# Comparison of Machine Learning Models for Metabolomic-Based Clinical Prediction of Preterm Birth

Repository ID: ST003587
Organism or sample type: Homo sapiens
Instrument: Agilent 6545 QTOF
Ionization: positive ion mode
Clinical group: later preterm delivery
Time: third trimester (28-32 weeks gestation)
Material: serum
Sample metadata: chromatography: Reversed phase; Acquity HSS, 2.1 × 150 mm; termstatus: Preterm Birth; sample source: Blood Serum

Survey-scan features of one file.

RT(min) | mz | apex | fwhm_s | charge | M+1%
11.96 | 466.534 | 1.0e3 | 6 | - | -
11.96 | 254.248 | 2.8e2 | 3 | - | -
11.96 | 116.972 | 2.7e2 | 5 | - | -
11.98 | 564.606 | 9.6e2 | 13 | 1 | 42
11.99 | 311.255 | 1.7e3 | 7 | - | -
11.99 | 355.281 | 9.6e2 | 9 | - | -
11.99 | 122.097 | 6.3e2 | 75 | - | -
12.00 | 80.940 | 3.3e2 | 9 | - | -
12.00 | 378.357 | 3.2e2 | 3 | - | -
12.02 | 327.229 | 4.1e2 | 4 | - | -
12.03 | 459.305 | 5.0e2 | 2 | - | -
12.03 | 250.178 | 3.3e2 | 3 | - | -
12.03 | 273.180 | 3.2e2 | 1 | - | -
12.03 | 140.068 | 6.9e2 | 6 | - | -
12.03 | 489.354 | 4.0e2 | 5 | - | -
12.03 | 533.380 | 3.5e2 | 3 | - | -
12.03 | 365.135 | 2.8e2 | 2 | - | -
12.04 | 437.322 | 9.5e2 | 3 | - | -
12.04 | 460.362 | 8.6e2 | 4 | - | -
12.04 | 459.268 | 8.4e2 | 2 | - | -
12.04 | 509.380 | 3.9e2 | 2 | - | -
12.04 | 463.338 | 3.8e2 | 2 | - | -
12.04 | 461.323 | 2.8e2 | 2 | - | -
12.04 | 90.976 | 6.5e2 | 3 | - | -
12.05 | 326.162 | 4.4e2 | 3 | - | -
12.09 | 90.976 | 3.5e2 | 2 | - | -
12.12 | 230.248 | 3.3e2 | 16 | - | -
12.15 | 101.071 | 3.9e2 | 24 | - | -
12.15 | 282.278 | 3.2e2 | 6 | - | -
12.17 | 145.985 | 4.6e2 | 69 | - | -
12.17 | 90.976 | 3.0e2 | 3 | - | -
12.18 | 312.257 | 2.7e2 | 1 | - | -
12.19 | 254.247 | 3.4e2 | 13 | - | -
12.19 | 247.166 | 4.6e2 | 68 | - | -
12.20 | 105.953 | 8.8e2 | 78 | - | -
12.20 | 329.247 | 6.9e2 | 3 | - | -
12.20 | 373.210 | 6.3e2 | 4 | - | -
12.20 | 387.162 | 5.5e2 | 4 | - | -
12.20 | 441.203 | 5.2e2 | 5 | - | -
12.20 | 565.609 | 2.8e2 | 3 | - | -
12.21 | 385.166 | 1.4e3 | 3 | - | -
12.21 | 134.118 | 1.2e3 | 86 | - | -
12.21 | 80.940 | 3.7e2 | 21 | - | -
12.21 | 333.275 | 3.5e2 | 4 | - | -
12.22 | 119.126 | 3.3e2 | 7 | - | -
12.22 | 509.378 | 3.6e2 | 2 | - | -
12.23 | 427.244 | 3.4e2 | 2 | - | -
12.23 | 112.018 | 2.8e2 | 3 | - | -
12.23 | 70.991 | 4.0e2 | 9 | - | -
12.24 | 314.269 | 1.0e3 | 4 | - | -
12.25 | 311.149 | 7.9e2 | 5 | - | -
12.25 | 352.177 | 1.5e3 | 4 | 1 | 25
12.25 | 90.976 | 3.9e2 | 6 | - | -
12.25 | 92.006 | 2.8e2 | 2 | - | -
12.26 | 92.503 | 3.5e2 | 11 | - | -
12.26 | 124.087 | 1.1e3 | 97 | - | -
12.28 | 481.349 | 4.3e2 | 2 | - | -
12.29 | 216.923 | 2.8e2 | 4 | - | -
12.29 | 224.164 | 6.4e2 | 78 | - | -
12.30 | 121.966 | 5.1e2 | 90 | - | -
12.30 | 133.930 | 3.3e2 | 7 | - | -
12.31 | 520.580 | 5.3e2 | 10 | - | -
12.31 | 365.135 | 3.3e2 | 5 | - | -
12.32 | 414.326 | 5.1e2 | 195 | - | -
12.32 | 135.926 | 2.8e2 | 3 | - | -
12.33 | 111.020 | 6.1e2 | 95 | - | -
12.34 | 254.247 | 3.3e2 | 10 | - | -
12.34 | 77.940 | 2.9e2 | 2 | - | -
12.34 | 75.945 | 8.6e2 | 15 | - | -
12.34 | 460.268 | 6.6e2 | 18 | - | -
12.36 | 429.154 | 6.0e2 | 4 | - | -
12.36 | 349.211 | 5.9e2 | 3 | - | -
12.36 | 365.160 | 4.7e2 | 2 | - | -
12.36 | 118.967 | 4.1e2 | 13 | - | -
12.36 | 305.247 | 1.0e3 | 3 | - | -
12.36 | 355.281 | 3.8e2 | 7 | - | -
12.36 | 203.931 | 3.2e2 | 10 | - | -
12.37 | 540.535 | 2.9e2 | 2 | - | -
12.38 | 508.581 | 4.8e2 | 10 | - | -
12.38 | 180.138 | 4.6e2 | 154 | - | -
12.39 | 116.972 | 9.3e2 | 16 | - | -
12.39 | 381.203 | 5.5e2 | 5 | - | -
12.40 | 99.969 | 1.2e3 | 16 | - | -
12.40 | 126.967 | 4.6e2 | 16 | - | -
12.40 | 130.159 | 4.2e2 | 56 | - | -
12.41 | 576.330 | 4.8e2 | 3 | - | -
12.41 | 282.279 | 4.2e2 | 16 | - | -
12.42 | 139.988 | 1.0e3 | 13 | - | -
12.42 | 141.983 | 4.3e2 | 14 | - | -
12.42 | 566.621 | 3.8e2 | 16 | - | -
12.42 | 140.995 | 1.2e3 | 14 | - | -
12.42 | 100.956 | 8.6e2 | 14 | - | -
12.42 | 243.884 | 6.4e2 | 7 | - | -
12.42 | 284.910 | 6.0e2 | 13 | - | -
12.42 | 114.956 | 5.1e2 | 17 | - | -
12.43 | 101.964 | 4.2e2 | 15 | - | -
12.43 | 203.931 | 3.2e2 | 13 | - | -
12.44 | 123.092 | 1.5e3 | 250 | - | -
12.44 | 245.880 | 3.1e2 | 2 | - | -
12.44 | 77.941 | 3.7e2 | 5 | - | -
12.44 | 430.912 | 3.1e2 | 5 | - | -
12.45 | 145.955 | 1.0e3 | 15 | - | -
12.45 | 142.991 | 4.7e2 | 15 | - | -
12.45 | 162.906 | 4.6e2 | 77 | - | -
12.46 | 682.362 | 1.0e3 | 2 | 1 | 36
12.47 | 659.285 | 8.9e2 | 4 | - | -
12.47 | 568.565 | 6.8e2 | 8 | 1 | 42
12.47 | 376.317 | 4.9e2 | 4 | - | -
12.48 | 463.338 | 1.3e3 | 5 | 1 | 32
12.48 | 405.154 | 1.2e3 | 5 | - | -
12.48 | 90.976 | 7.3e2 | 4 | - | -
12.48 | 341.159 | 6.8e2 | 6 | - | -
12.48 | 489.354 | 5.2e2 | 6 | - | -
12.48 | 485.321 | 4.4e2 | 3 | - | -
12.48 | 437.323 | 4.4e2 | 2 | - | -
12.48 | 281.247 | 3.7e2 | 3 | - | -
12.49 | 140.068 | 9.6e2 | 4 | - | -
12.49 | 407.150 | 4.5e2 | 5 | - | -
12.49 | 266.173 | 3.7e2 | 3 | - | -
12.49 | 557.378 | 3.7e2 | 2 | - | -
12.49 | 427.243 | 3.4e2 | 4 | - | -
12.49 | 353.266 | 3.3e2 | 2 | - | -
12.49 | 535.396 | 1.0e3 | 3 | 1 | 30
12.50 | 531.362 | 4.6e2 | 4 | - | -
12.50 | 487.338 | 3.4e2 | 5 | - | -
12.51 | 509.380 | 1.5e3 | 3 | 1 | 28
12.52 | 532.455 | 3.3e2 | 2 | - | -
12.52 | 486.414 | 3.3e2 | 5 | - | -
12.52 | 80.947 | 2.9e2 | 1 | - | -
12.53 | 381.203 | 4.7e2 | 3 | - | -
12.54 | 638.606 | 3.6e2 | 6 | - | -
12.54 | 383.200 | 3.1e2 | 2 | - | -
12.54 | 157.084 | 3.1e2 | 11 | - | -
12.55 | 185.989 | 3.3e2 | 3 | - | -
12.56 | 230.248 | 3.5e2 | 3 | - | -
12.56 | 118.967 | 3.8e2 | 14 | - | -
12.56 | 145.985 | 3.4e2 | 12 | - | -
12.57 | 77.940 | 2.8e2 | 3 | - | -
12.58 | 101.964 | 3.4e2 | 10 | - | -
12.60 | 465.354 | 6.7e2 | 4 | - | -
12.61 | 141.983 | 3.3e2 | 9 | - | -
12.61 | 101.071 | 2.9e2 | 6 | - | -
12.63 | 350.212 | 1.3e3 | 3 | 1 | 21
12.63 | 142.991 | 3.4e2 | 12 | - | -
12.64 | 548.611 | 4.4e2 | 11 | - | -
12.65 | 254.247 | 3.9e2 | 21 | - | -
12.67 | 536.611 | 3.5e2 | 12 | - | -
12.71 | 203.931 | 4.1e2 | 7 | - | -
12.72 | 363.181 | 6.3e2 | 4 | - | -
12.72 | 90.976 | 3.4e2 | 11 | - | -
12.73 | 708.509 | 3.1e2 | 3 | - | -
12.76 | 489.354 | 4.2e2 | 3 | - | -
12.78 | 465.354 | 5.1e2 | 5 | - | -
12.79 | 408.308 | 8.9e2 | 4 | - | -
12.83 | 203.931 | 3.6e2 | 14 | - | -
12.83 | 437.322 | 6.7e2 | 3 | - | -
12.83 | 459.304 | 4.5e2 | 3 | - | -
12.83 | 481.286 | 3.7e2 | 1 | - | -
12.86 | 111.020 | 3.0e2 | 3 | - | -
12.86 | 101.071 | 2.9e2 | 11 | - | -
12.88 | 552.634 | 7.7e2 | 11 | - | -
12.89 | 469.388 | 5.0e2 | 3 | - | -
12.89 | 491.369 | 9.2e2 | 4 | 1 | 30
12.89 | 513.351 | 3.4e2 | 3 | - | -
12.91 | 111.020 | 3.8e2 | 2 | - | -
12.92 | 130.159 | 4.3e2 | 5 | - | -
12.93 | 431.384 | 1.1e3 | 3 | - | -
12.93 | 708.509 | 3.9e2 | 4 | - | -
12.95 | 560.487 | 3.4e2 | 2 | - | -
12.96 | 424.281 | 4.7e2 | 6 | - | -
12.96 | 140.068 | 7.8e2 | 4 | - | -
12.96 | 476.295 | 3.7e2 | 2 | - | -
12.96 | 492.372 | 3.7e2 | 2 | - | -
12.97 | 509.380 | 1.7e3 | 3 | 1 | 30
12.97 | 531.362 | 6.7e2 | 2 | - | -
12.97 | 266.172 | 6.6e2 | 5 | - | -
12.97 | 489.354 | 6.3e2 | 4 | - | -
12.97 | 581.375 | 6.3e2 | 3 | - | -
12.97 | 583.392 | 6.0e2 | 3 | - | -
12.97 | 294.939 | 5.6e2 | 22 | - | -
12.97 | 541.383 | 3.8e2 | 3 | - | -
12.97 | 463.339 | 3.7e2 | 4 | - | -
12.97 | 519.400 | 3.5e2 | 6 | - | -
12.97 | 90.976 | 1.5e3 | 3 | - | -
12.97 | 352.896 | 3.9e2 | 15 | - | -
12.98 | 607.390 | 1.2e3 | 2 | 1 | 30
12.98 | 216.923 | 7.3e2 | 43 | - | -
12.98 | 250.178 | 6.1e2 | 6 | - | -
12.98 | 515.369 | 3.8e2 | 3 | - | -
12.98 | 441.296 | 3.6e2 | 4 | - | -
12.98 | 449.140 | 3.0e2 | 2 | - | -
12.98 | 586.503 | 4.4e2 | 5 | - | -
12.98 | 539.367 | 3.0e2 | 1 | - | -
12.99 | 127.072 | 6.6e2 | 177 | - | -
12.99 | 517.384 | 4.4e2 | 4 | - | -
12.99 | 80.948 | 3.0e2 | 5 | - | -
12.99 | 243.941 | 7.7e2 | 59 | - | -
12.99 | 685.433 | 3.4e2 | 4 | - | -
13.01 | 362.925 | 4.2e2 | 10 | - | -
13.02 | 240.232 | 2.7e2 | 4 | - | -
13.03 | 431.384 | 2.9e2 | 3 | - | -
13.04 | 514.445 | 6.1e2 | 10 | - | -
13.04 | 429.404 | 3.5e2 | 4 | - | -
13.04 | 115.964 | 2.8e2 | 3 | - | -
13.05 | 140.995 | 6.4e2 | 4 | - | -
13.05 | 407.331 | 3.9e2 | 8 | - | -
13.05 | 460.268 | 6.1e2 | 6 | - | -
13.05 | 75.945 | 3.8e2 | 5 | - | -
13.06 | 99.969 | 5.8e2 | 5 | - | -
13.06 | 100.956 | 3.9e2 | 3 | - | -
13.07 | 130.159 | 3.5e2 | 8 | - | -
13.07 | 243.884 | 3.2e2 | 2 | - | -
13.07 | 338.340 | 3.1e2 | 3 | - | -
13.07 | 98.962 | 7.7e2 | 5 | - | -
13.07 | 139.987 | 5.3e2 | 4 | - | -
13.07 | 145.985 | 3.2e2 | 3 | - | -
13.07 | 91.504 | 2.8e2 | 2 | - | -
13.08 | 145.955 | 6.1e2 | 6 | - | -
13.08 | 121.966 | 3.9e2 | 7 | - | -
13.08 | 203.930 | 3.3e2 | 3 | - | -
13.08 | 90.507 | 4.7e2 | 5 | - | -
13.08 | 708.510 | 4.1e2 | 17 | - | -
13.08 | 247.166 | 3.7e2 | 8 | - | -
13.10 | 519.400 | 3.1e2 | 1 | - | -
13.10 | 463.338 | 3.1e2 | 3 | - | -
13.11 | 406.328 | 1.6e3 | 9 | - | -
13.11 | 407.169 | 5.2e2 | 6 | - | -
13.11 | 381.212 | 5.0e2 | 7 | - | -
13.11 | 517.385 | 4.0e2 | 2 | - | -
13.11 | 362.925 | 2.9e2 | 5 | - | -
13.12 | 140.068 | 9.1e2 | 4 | - | -
13.12 | 339.182 | 8.0e2 | 7 | - | -
13.12 | 685.434 | 3.1e2 | 3 | - | -
13.12 | 489.354 | 3.0e2 | 2 | - | -
13.12 | 513.352 | 8.0e2 | 3 | - | -
13.12 | 607.389 | 4.0e2 | 2 | - | -
13.12 | 311.146 | 3.2e2 | 8 | - | -
13.13 | 585.408 | 1.2e3 | 3 | 1 | 29
13.13 | 535.395 | 5.7e2 | 3 | - | -
13.13 | 341.177 | 4.0e2 | 4 | - | -
13.13 | 266.172 | 3.9e2 | 4 | - | -
13.14 | 586.503 | 4.3e2 | 3 | - | -
13.15 | 382.204 | 9.5e2 | 6 | 1 | 40
13.15 | 130.160 | 3.0e2 | 2 | - | -
13.15 | 162.905 | 3.1e2 | 7 | - | -
13.19 | 247.167 | 3.9e2 | 8 | - | -
13.20 | 362.925 | 3.0e2 | 4 | - | -
13.21 | 388.211 | 3.0e2 | 9 | - | -
13.21 | 203.931 | 3.4e2 | 29 | - | -
13.23 | 145.985 | 3.5e2 | 14 | - | -
13.23 | 504.322 | 3.3e2 | 3 | - | -
13.27 | 352.896 | 2.8e2 | 6 | - | -
13.28 | 247.166 | 3.5e2 | 35 | - | -
13.28 | 101.964 | 3.1e2 | 5 | - | -
13.30 | 708.510 | 3.2e2 | 3 | - | -
13.34 | 111.020 | 3.5e2 | 12 | - | -
13.35 | 362.927 | 3.1e2 | 2 | - | -
13.37 | 162.905 | 3.2e2 | 9 | - | -
13.42 | 337.104 | 3.2e2 | 8 | - | -
13.42 | 274.273 | 3.5e2 | 12 | - | -
13.45 | 122.097 | 5.4e2 | 107 | - | -
13.45 | 362.926 | 2.7e2 | 3 | - | -
13.46 | 708.511 | 2.9e2 | 3 | - | -
13.47 | 90.976 | 4.0e2 | 38 | - | -
13.47 | 311.145 | 3.0e2 | 3 | - | -
13.49 | 84.946 | 3.6e2 | 3 | - | -
13.51 | 298.346 | 3.0e2 | 7 | - | -
13.53 | 80.940 | 3.8e2 | 2 | - | -
13.54 | 352.896 | 2.8e2 | 7 | - | -
13.55 | 240.232 | 2.7e2 | 3 | - | -
13.58 | 337.104 | 3.5e2 | 7 | - | -
13.59 | 286.906 | 3.4e2 | 9 | - | -
13.65 | 130.159 | 4.2e2 | 95 | - | -
13.66 | 116.952 | 2.8e2 | 2 | - | -
13.68 | 80.940 | 3.2e2 | 3 | - | -
13.72 | 298.346 | 2.8e2 | 3 | - | -
13.74 | 187.983 | 3.1e2 | 2 | - | -
13.74 | 311.145 | 2.9e2 | 9 | - | -
13.76 | 365.135 | 9.8e2 | 98 | - | -
13.78 | 101.071 | 3.6e2 | 6 | - | -
13.81 | 203.931 | 3.4e2 | 12 | - | -
13.81 | 298.346 | 2.7e2 | 4 | - | -
13.83 | 537.412 | 5.5e2 | 3 | - | -
13.84 | 274.273 | 3.2e2 | 14 | - | -
13.87 | 437.192 | 3.3e2 | 44 | - | -
13.87 | 298.346 | 3.0e2 | 2 | - | -
13.89 | 133.930 | 3.3e2 | 3 | - | -
13.93 | 203.931 | 3.6e2 | 3 | - | -
13.94 | 523.599 | 4.9e2 | 74 | - | -
13.94 | 247.166 | 3.8e2 | 6 | - | -
13.94 | 101.071 | 3.5e2 | 7 | - | -
13.94 | 311.145 | 2.8e2 | 5 | - | -
13.95 | 102.955 | 3.1e2 | 9 | - | -
13.95 | 298.346 | 3.2e2 | 5 | - | -
13.96 | 494.565 | 5.5e2 | 85 | - | -
13.96 | 337.104 | 3.7e2 | 15 | - | -
13.98 | 117.980 | 3.3e2 | 7 | - | -
13.98 | 145.985 | 4.5e2 | 33 | - | -
14.02 | 247.167 | 3.6e2 | 13 | - | -
14.05 | 125.972 | 2.7e2 | 2 | - | -
14.06 | 147.952 | 3.5e2 | 13 | - | -
14.07 | 708.510 | 4.4e2 | 7 | - | -
14.08 | 519.401 | 9.5e2 | 4 | 1 | 31
14.08 | 617.474 | 3.4e2 | 4 | - | -
14.08 | 542.477 | 5.3e2 | 3 | - | -
14.08 | 388.211 | 4.5e2 | 8 | - | -
14.08 | 341.197 | 3.1e2 | 2 | - | -
14.09 | 460.268 | 5.2e2 | 14 | - | -
14.09 | 382.225 | 4.5e2 | 5 | - | -
14.09 | 226.217 | 2.8e2 | 2 | - | -
14.10 | 274.273 | 4.1e2 | 51 | - | -
14.10 | 352.896 | 3.1e2 | 6 | - | -
14.12 | 133.930 | 3.4e2 | 6 | - | -
14.12 | 80.947 | 2.8e2 | 5 | - | -
14.13 | 93.956 | 3.7e2 | 3 | - | -
14.15 | 430.912 | 5.5e2 | 102 | - | -
14.15 | 298.346 | 2.8e2 | 3 | - | -
14.16 | 522.596 | 1.2e3 | 72 | - | -
14.16 | 90.976 | 3.9e2 | 27 | - | -
14.20 | 133.930 | 3.4e2 | 8 | - | -
14.21 | 311.146 | 2.7e2 | 3 | - | -
14.21 | 101.071 | 3.7e2 | 10 | - | -
14.23 | 269.208 | 3.2e2 | 2 | - | -
14.24 | 93.956 | 3.2e2 | 6 | - | -
14.25 | 337.104 | 3.3e2 | 19 | - | -
14.27 | 306.893 | 3.1e2 | 8 | - | -
14.28 | 105.953 | 8.3e2 | 99 | - | -
14.31 | 338.341 | 3.8e2 | 4 | - | -
14.32 | 180.138 | 4.6e2 | 23 | - | -
14.32 | 125.972 | 4.2e2 | 24 | - | -
14.32 | 298.346 | 2.9e2 | 5 | - | -
14.33 | 117.980 | 4.5e2 | 28 | - | -
14.35 | 269.207 | 3.1e2 | 3 | - | -
14.36 | 133.930 | 3.1e2 | 2 | - | -
14.39 | 203.931 | 3.6e2 | 15 | - | -
14.39 | 269.208 | 3.0e2 | 5 | - | -
14.40 | 436.341 | 6.8e2 | 5 | - | -
14.41 | 162.905 | 3.5e2 | 5 | - | -
14.44 | 128.963 | 3.0e2 | 6 | - | -
14.45 | 437.192 | 3.1e2 | 3 | - | -
14.46 | 80.940 | 3.7e2 | 14 | - | -
14.47 | 306.894 | 3.2e2 | 6 | - | -
14.47 | 393.296 | 1.2e3 | 5 | 1 | 22
14.48 | 145.985 | 4.3e2 | 46 | - | -
14.49 | 121.966 | 4.9e2 | 98 | - | -
14.49 | 352.896 | 3.2e2 | 3 | - | -
14.50 | 247.166 | 3.5e2 | 16 | - | -
14.55 | 585.269 | 1.3e3 | 5 | 1 | 30
14.56 | 254.247 | 4.4e2 | 104 | - | -
14.56 | 299.138 | 3.9e2 | 2 | - | -
14.58 | 337.105 | 2.8e2 | 3 | - | -
14.58 | 430.913 | 2.8e2 | 3 | - | -
14.65 | 282.278 | 3.1e2 | 5 | - | -
14.66 | 240.233 | 3.1e2 | 4 | - | -
14.68 | 146.956 | 3.3e2 | 10 | - | -
14.69 | 296.294 | 4.1e2 | 10 | - | -
14.69 | 619.489 | 3.3e2 | 5 | - | -
14.70 | 339.344 | 5.1e2 | 8 | - | -
14.71 | 118.086 | 5.1e2 | 8 | - | -
14.71 | 190.978 | 3.1e2 | 3 | - | -
14.72 | 77.940 | 1.2e3 | 17 | - | -
14.72 | 147.952 | 5.2e2 | 18 | - | -
14.73 | 126.967 | 1.5e3 | 13 | - | -
14.73 | 57.934 | 4.5e2 | 13 | - | -
14.73 | 93.503 | 4.6e2 | 4 | - | -
14.73 | 74.938 | 4.5e2 | 12 | - | -
14.74 | 133.930 | 1.1e3 | 11 | - | -
14.74 | 84.945 | 1.1e3 | 13 | - | -
14.74 | 92.503 | 1.3e3 | 9 | - | -
14.74 | 111.020 | 1.1e3 | 11 | - | -
14.74 | 135.926 | 9.4e2 | 7 | - | -
14.74 | 188.978 | 9.2e2 | 15 | - | -
14.74 | 176.953 | 6.2e2 | 11 | - | -
14.74 | 117.979 | 5.8e2 | 14 | - | -
14.74 | 285.911 | 5.7e2 | 14 | - | -
14.74 | 85.941 | 4.0e2 | 10 | - | -
14.75 | 92.006 | 1.0e3 | 8 | - | -
14.75 | 116.952 | 1.0e3 | 15 | - | -
14.75 | 112.018 | 5.6e2 | 12 | - | -
14.75 | 125.972 | 5.4e2 | 15 | - | -
14.75 | 79.997 | 3.9e2 | 7 | - | -
14.76 | 102.955 | 6.2e2 | 15 | - | -
14.76 | 92.948 | 3.4e2 | 6 | - | -
14.76 | 286.906 | 1.4e3 | 13 | - | -
14.76 | 174.956 | 7.7e2 | 11 | - | -
14.76 | 138.980 | 5.9e2 | 7 | - | -
14.76 | 119.956 | 3.6e2 | 8 | - | -
14.77 | 70.991 | 1.7e3 | 8 | - | -
14.77 | 160.949 | 1.5e3 | 12 | - | -
14.77 | 99.512 | 4.3e2 | 6 | - | -
14.77 | 86.941 | 3.5e2 | 12 | - | -
14.77 | 78.999 | 9.6e2 | 10 | - | -
14.77 | 162.945 | 5.8e2 | 9 | - | -
14.77 | 247.877 | 3.1e2 | 7 | - | -
14.78 | 141.983 | 1.4e3 | 13 | - | -
14.78 | 118.967 | 1.1e3 | 20 | - | -
14.78 | 101.964 | 1.5e3 | 15 | - | -
14.78 | 142.991 | 1.4e3 | 18 | - | -
14.78 | 128.963 | 6.5e2 | 11 | - | -
14.78 | 246.880 | 3.4e2 | 10 | - | -
